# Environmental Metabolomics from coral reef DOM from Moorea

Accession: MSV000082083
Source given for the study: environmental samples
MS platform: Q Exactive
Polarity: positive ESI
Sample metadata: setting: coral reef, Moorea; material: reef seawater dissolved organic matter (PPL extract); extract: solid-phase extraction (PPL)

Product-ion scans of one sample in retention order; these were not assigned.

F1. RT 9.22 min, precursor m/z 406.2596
m/z 81.070: 33
m/z 90.055: 100
m/z 93.070: 30
m/z 97.065: 41
m/z 99.081: 61
m/z 105.070: 29
m/z 109.065: 100
m/z 119.086: 36
m/z 127.075: 40
m/z 129.070: 27
m/z 131.086: 42
m/z 133.101: 30
m/z 135.081: 27
m/z 143.086: 39
m/z 145.101: 39
m/z 149.096: 59
m/z 157.101: 38
m/z 171.117: 29
m/z 175.112: 31
m/z 183.117: 28
m/z 185.133: 35
m/z 197.133: 27

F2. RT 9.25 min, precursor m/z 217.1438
m/z 79.055: 7
m/z 81.070: 5
m/z 83.086: 17
m/z 93.070: 7
m/z 97.101: 69
m/z 107.086: 29
m/z 111.081: 3
m/z 125.096: 100
m/z 135.081: 24
m/z 153.091: 19
m/z 157.123: 9
m/z 171.102: 4
m/z 185.117: 2
m/z 203.128: 54

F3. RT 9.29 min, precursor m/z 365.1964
m/z 105.070: 44
m/z 115.075: 100
m/z 119.086: 47
m/z 121.101: 46
m/z 133.102: 47
m/z 157.101: 50
m/z 159.117: 47
m/z 171.117: 56
m/z 185.133: 50
m/z 199.112: 47
m/z 213.128: 45
m/z 227.108: 50
m/z 227.143: 50
m/z 245.117: 46
m/z 255.139: 46
m/z 273.117: 43
m/z 273.148: 55
m/z 287.164: 53
m/z 305.146: 60
m/z 315.159: 64
m/z 333.170: 65
m/z 365.195: 65

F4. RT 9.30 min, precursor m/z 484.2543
m/z 89.060: 41
m/z 99.044: 40
m/z 107.086: 47
m/z 135.081: 44
m/z 149.097: 40
m/z 167.071: 39
m/z 283.134: 38
m/z 283.172: 39
m/z 297.149: 51
m/z 325.144: 46
m/z 329.139: 47
m/z 339.160: 41
m/z 343.154: 49
m/z 357.169: 76
m/z 375.181: 51
m/z 385.166: 50
m/z 389.198: 51
m/z 403.177: 53
m/z 417.189: 77
m/z 435.156: 42
m/z 435.209: 100
m/z 447.347: 43

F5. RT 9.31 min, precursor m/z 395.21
m/z 81.070: 39
m/z 97.101: 100
m/z 107.086: 36
m/z 115.112: 61
m/z 119.086: 36
m/z 149.024: 68
m/z 151.097: 33
m/z 161.097: 37
m/z 173.096: 36
m/z 187.112: 38
m/z 215.107: 39
m/z 229.122: 39
m/z 243.138: 34
m/z 257.154: 42
m/z 271.133: 38
m/z 285.148: 50
m/z 299.164: 34
m/z 303.159: 38
m/z 317.175: 47
m/z 345.170: 38
m/z 363.181: 47
m/z 395.207: 50

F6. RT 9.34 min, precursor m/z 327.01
m/z 98.984: 100
m/z 174.992: 19
m/z 251.000: 3

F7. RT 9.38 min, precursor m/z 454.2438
m/z 89.060: 64
m/z 95.086: 38
m/z 107.086: 37
m/z 117.054: 58
m/z 133.086: 57
m/z 133.101: 36
m/z 239.146: 49
m/z 257.118: 35
m/z 257.154: 36
m/z 267.141: 42
m/z 285.149: 50
m/z 299.164: 59
m/z 313.144: 41
m/z 327.159: 80
m/z 345.170: 67
m/z 359.186: 68
m/z 373.165: 55
m/z 377.199: 37
m/z 387.180: 57
m/z 405.152: 34
m/z 405.195: 100
m/z 419.209: 45

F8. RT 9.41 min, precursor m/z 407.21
m/z 81.070: 33
m/z 93.070: 35
m/z 102.091: 35
m/z 107.086: 38
m/z 119.086: 43
m/z 121.101: 41
m/z 145.102: 35
m/z 157.102: 35
m/z 171.117: 33
m/z 187.112: 38
m/z 199.113: 38
m/z 227.107: 36
m/z 227.143: 41
m/z 241.124: 39
m/z 255.138: 51
m/z 269.154: 49
m/z 297.149: 49
m/z 315.160: 58
m/z 329.176: 45
m/z 347.186: 41
m/z 375.182: 71
m/z 407.210: 100

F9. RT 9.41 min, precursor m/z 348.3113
m/z 85.101: 4
m/z 88.076: 9
m/z 91.054: 1
m/z 100.076: 3
m/z 102.091: 3
m/z 106.087: 1
m/z 116.107: 1
m/z 118.086: 43
m/z 135.081: 1
m/z 144.102: 7
m/z 155.070: 2
m/z 162.113: 17
m/z 173.081: 4
m/z 183.066: 1
m/z 201.076: 9
m/z 222.149: 2
m/z 257.139: 9
m/z 299.150: 1
m/z 313.182: 1
m/z 330.301: 4
m/z 331.192: 2
m/z 348.315: 100

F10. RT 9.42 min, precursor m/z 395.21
m/z 95.086: 50
m/z 105.070: 39
m/z 107.086: 56
m/z 121.101: 41
m/z 131.086: 48
m/z 133.101: 48
m/z 149.024: 39
m/z 157.102: 47
m/z 159.117: 46
m/z 171.117: 40
m/z 183.117: 45
m/z 215.107: 46
m/z 225.128: 40
m/z 239.144: 41
m/z 243.138: 45
m/z 257.154: 45
m/z 259.170: 100
m/z 267.139: 41
m/z 285.148: 70
m/z 303.159: 54
m/z 317.175: 45
m/z 345.170: 44

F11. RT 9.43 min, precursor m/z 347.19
m/z 83.049: 39
m/z 87.044: 40
m/z 93.070: 36
m/z 95.086: 35
m/z 105.070: 39
m/z 107.086: 38
m/z 115.075: 78
m/z 119.086: 36
m/z 145.101: 40
m/z 155.026: 58
m/z 157.101: 39
m/z 171.117: 42
m/z 199.112: 37
m/z 209.133: 37
m/z 227.107: 40
m/z 227.143: 44
m/z 241.065: 36
m/z 269.154: 51
m/z 287.164: 56
m/z 315.159: 60
m/z 329.175: 48
m/z 347.185: 100

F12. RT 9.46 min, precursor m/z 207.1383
m/z 85.065: 47
m/z 91.054: 7
m/z 93.070: 10
m/z 95.049: 18
m/z 105.070: 13
m/z 107.086: 54
m/z 109.065: 5
m/z 111.081: 9
m/z 119.086: 13
m/z 121.101: 13
m/z 123.081: 5
m/z 131.086: 15
m/z 133.101: 10
m/z 137.096: 5
m/z 147.081: 7
m/z 147.117: 26
m/z 149.096: 100
m/z 161.133: 6
m/z 165.127: 5
m/z 171.117: 5
m/z 189.128: 13
m/z 207.138: 28

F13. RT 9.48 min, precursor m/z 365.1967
m/z 107.086: 60
m/z 119.085: 49
m/z 133.101: 45
m/z 145.101: 49
m/z 157.101: 51
m/z 159.117: 50
m/z 171.117: 63
m/z 185.133: 47
m/z 187.112: 43
m/z 189.127: 50
m/z 199.112: 43
m/z 213.127: 54
m/z 217.122: 44
m/z 227.107: 46
m/z 227.143: 46
m/z 245.155: 51
m/z 255.138: 65
m/z 273.149: 68
m/z 287.164: 82
m/z 315.158: 62
m/z 333.170: 76
m/z 365.195: 100

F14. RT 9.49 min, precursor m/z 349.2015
m/z 81.070: 15
m/z 83.086: 14
m/z 89.060: 35
m/z 118.086: 16
m/z 119.085: 13
m/z 151.097: 28
m/z 183.117: 14
m/z 211.113: 14
m/z 215.107: 13
m/z 229.123: 17
m/z 243.138: 16
m/z 247.133: 15
m/z 257.117: 16
m/z 257.154: 16
m/z 271.135: 13
m/z 271.169: 16
m/z 289.144: 16
m/z 299.164: 14
m/z 317.139: 19
m/z 317.176: 18
m/z 331.191: 16
m/z 349.200: 100

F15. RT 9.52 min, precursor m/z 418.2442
m/z 83.049: 5
m/z 101.060: 20
m/z 107.086: 2
m/z 111.044: 42
m/z 119.086: 2
m/z 129.055: 50
m/z 147.065: 30
m/z 183.102: 26
m/z 185.096: 2
m/z 201.112: 100
m/z 217.123: 3
m/z 227.108: 2
m/z 245.117: 3
m/z 255.159: 6
m/z 277.144: 3
m/z 287.128: 3
m/z 305.138: 4
m/z 311.149: 4
m/z 329.159: 13
m/z 337.165: 6
m/z 387.202: 2
m/z 401.218: 28

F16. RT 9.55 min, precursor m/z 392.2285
m/z 83.049: 2
m/z 111.044: 21
m/z 115.075: 6
m/z 129.055: 4
m/z 143.070: 14
m/z 161.081: 4
m/z 215.128: 100

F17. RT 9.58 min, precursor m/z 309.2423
m/z 79.054: 10
m/z 81.070: 17
m/z 93.070: 16
m/z 95.049: 11
m/z 95.086: 15
m/z 99.081: 27
m/z 105.070: 7
m/z 107.086: 12
m/z 109.101: 10
m/z 119.086: 9
m/z 121.101: 13
m/z 133.101: 9
m/z 135.117: 8
m/z 137.096: 7
m/z 139.112: 7
m/z 147.117: 7
m/z 151.112: 19
m/z 161.133: 7
m/z 165.128: 9
m/z 221.154: 8
m/z 277.216: 100
m/z 309.241: 77

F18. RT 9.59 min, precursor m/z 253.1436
m/z 81.070: 10
m/z 95.086: 11
m/z 105.070: 10
m/z 107.086: 9
m/z 109.101: 13
m/z 119.086: 14
m/z 121.101: 12
m/z 133.101: 21
m/z 137.060: 35
m/z 137.096: 9
m/z 147.117: 10
m/z 161.096: 15
m/z 165.091: 15
m/z 175.112: 8
m/z 175.149: 10
m/z 179.107: 100
m/z 193.123: 42
m/z 193.159: 9
m/z 203.180: 9
m/z 221.118: 47
m/z 221.154: 22
m/z 253.143: 17

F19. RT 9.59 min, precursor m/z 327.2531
m/z 79.054: 14
m/z 81.070: 30
m/z 85.101: 38
m/z 93.070: 27
m/z 95.086: 36
m/z 99.081: 14
m/z 107.086: 19
m/z 113.096: 46
m/z 121.101: 70
m/z 131.086: 13
m/z 139.112: 70
m/z 141.127: 15
m/z 147.117: 13
m/z 149.096: 27
m/z 155.107: 23
m/z 165.128: 15
m/z 167.107: 13
m/z 183.138: 36
m/z 217.143: 37
m/z 277.216: 100
m/z 295.227: 40
m/z 309.242: 43

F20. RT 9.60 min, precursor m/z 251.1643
m/z 105.034: 34
m/z 107.086: 12
m/z 119.086: 10
m/z 121.101: 9
m/z 131.086: 19
m/z 145.101: 19
m/z 149.024: 33
m/z 149.096: 9
m/z 159.117: 12
m/z 163.058: 9
m/z 163.076: 28
m/z 163.112: 8
m/z 173.133: 45
m/z 177.073: 17
m/z 177.091: 14
m/z 177.127: 12
m/z 191.107: 16
m/z 191.143: 39
m/z 219.105: 14
m/z 219.138: 100
m/z 233.154: 9
m/z 251.165: 21

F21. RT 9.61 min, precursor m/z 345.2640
m/z 81.070: 33
m/z 85.101: 60
m/z 93.070: 29
m/z 95.086: 43
m/z 97.101: 24
m/z 107.086: 28
m/z 109.101: 19
m/z 113.096: 73
m/z 121.101: 45
m/z 125.096: 31
m/z 139.112: 47
m/z 141.127: 24
m/z 147.117: 20
m/z 149.096: 27
m/z 155.107: 18
m/z 165.127: 27
m/z 167.107: 17
m/z 183.138: 24
m/z 185.117: 30
m/z 277.216: 100
m/z 295.226: 66
m/z 309.242: 32

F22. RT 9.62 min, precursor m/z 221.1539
m/z 81.070: 4
m/z 95.086: 4
m/z 105.070: 8
m/z 107.086: 5
m/z 119.086: 11
m/z 120.053: 4
m/z 121.101: 4
m/z 133.101: 13
m/z 135.044: 4
m/z 145.101: 5
m/z 147.081: 6
m/z 147.117: 15
m/z 151.075: 5
m/z 161.096: 13
m/z 161.133: 24
m/z 165.091: 4
m/z 175.148: 5
m/z 185.133: 4
m/z 189.091: 12
m/z 189.128: 9
m/z 203.144: 5
m/z 221.154: 100

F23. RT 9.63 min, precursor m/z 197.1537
m/z 81.070: 14
m/z 93.070: 5
m/z 95.086: 21
m/z 97.101: 5
m/z 105.070: 6
m/z 107.086: 8
m/z 109.065: 10
m/z 109.101: 12
m/z 119.086: 8
m/z 123.081: 16
m/z 123.117: 5
m/z 127.075: 14
m/z 133.101: 6
m/z 135.117: 8
m/z 137.060: 8
m/z 137.096: 11
m/z 147.117: 5
m/z 151.148: 7
m/z 161.097: 5
m/z 169.101: 5
m/z 179.107: 13
m/z 197.154: 100

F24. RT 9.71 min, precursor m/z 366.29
m/z 89.060: 100
m/z 97.101: 41
m/z 109.101: 40
m/z 119.086: 46
m/z 121.101: 42
m/z 133.086: 74
m/z 133.101: 44
m/z 151.097: 87
m/z 167.107: 42
m/z 171.117: 41
m/z 199.169: 98
m/z 229.123: 60
m/z 257.117: 63
m/z 257.154: 42
m/z 271.169: 54
m/z 289.143: 70
m/z 299.164: 52
m/z 317.139: 57
m/z 317.175: 76
m/z 331.191: 65
m/z 349.164: 44
m/z 349.202: 75

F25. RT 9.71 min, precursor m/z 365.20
m/z 93.070: 47
m/z 95.086: 51
m/z 107.086: 68
m/z 109.101: 51
m/z 119.086: 59
m/z 121.101: 51
m/z 133.101: 51
m/z 157.101: 62
m/z 171.117: 66
m/z 185.132: 44
m/z 191.107: 100
m/z 213.127: 56
m/z 227.143: 52
m/z 245.154: 71
m/z 255.138: 62
m/z 273.149: 65
m/z 287.164: 67
m/z 287.200: 58
m/z 305.175: 45
m/z 315.159: 44
m/z 333.169: 81
m/z 365.196: 90

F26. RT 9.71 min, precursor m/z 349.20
m/z 89.060: 98
m/z 93.070: 48
m/z 95.086: 46
m/z 97.101: 55
m/z 107.086: 51
m/z 119.086: 56
m/z 133.102: 47
m/z 145.101: 58
m/z 151.097: 84
m/z 157.101: 49
m/z 159.117: 49
m/z 161.096: 45
m/z 201.128: 51
m/z 215.107: 45
m/z 229.123: 58
m/z 243.139: 51
m/z 257.117: 51
m/z 257.154: 55
m/z 271.169: 48
m/z 299.164: 48
m/z 317.175: 83
m/z 349.204: 100

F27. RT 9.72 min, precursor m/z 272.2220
m/z 85.065: 4
m/z 111.044: 5
m/z 115.076: 3
m/z 129.055: 3
m/z 130.159: 19
m/z 194.190: 2
m/z 212.201: 70
m/z 240.196: 100
m/z 254.248: 3

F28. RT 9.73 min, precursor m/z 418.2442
m/z 83.049: 4
m/z 101.060: 10
m/z 111.044: 30
m/z 129.055: 18
m/z 137.096: 2
m/z 147.065: 6
m/z 165.091: 3
m/z 183.102: 8
m/z 201.112: 68
m/z 255.159: 6
m/z 273.170: 8
m/z 401.218: 100

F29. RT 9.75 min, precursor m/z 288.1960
m/z 94.065: 2
m/z 106.065: 3
m/z 125.096: 23
m/z 144.081: 3
m/z 146.097: 12
m/z 162.128: 9
m/z 164.107: 4
m/z 172.112: 16
m/z 200.144: 100
m/z 218.154: 54
m/z 232.170: 7
m/z 288.198: 8

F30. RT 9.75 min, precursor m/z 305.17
m/z 81.070: 31
m/z 93.070: 34
m/z 95.086: 38
m/z 105.070: 33
m/z 107.086: 46
m/z 117.055: 33
m/z 119.086: 35
m/z 121.101: 34
m/z 145.101: 39
m/z 157.101: 46
m/z 171.117: 39
m/z 185.133: 53
m/z 199.149: 38
m/z 213.128: 44
m/z 227.143: 51
m/z 231.138: 37
m/z 245.117: 38
m/z 245.154: 64
m/z 255.138: 33
m/z 273.149: 64
m/z 287.165: 43
m/z 305.173: 100
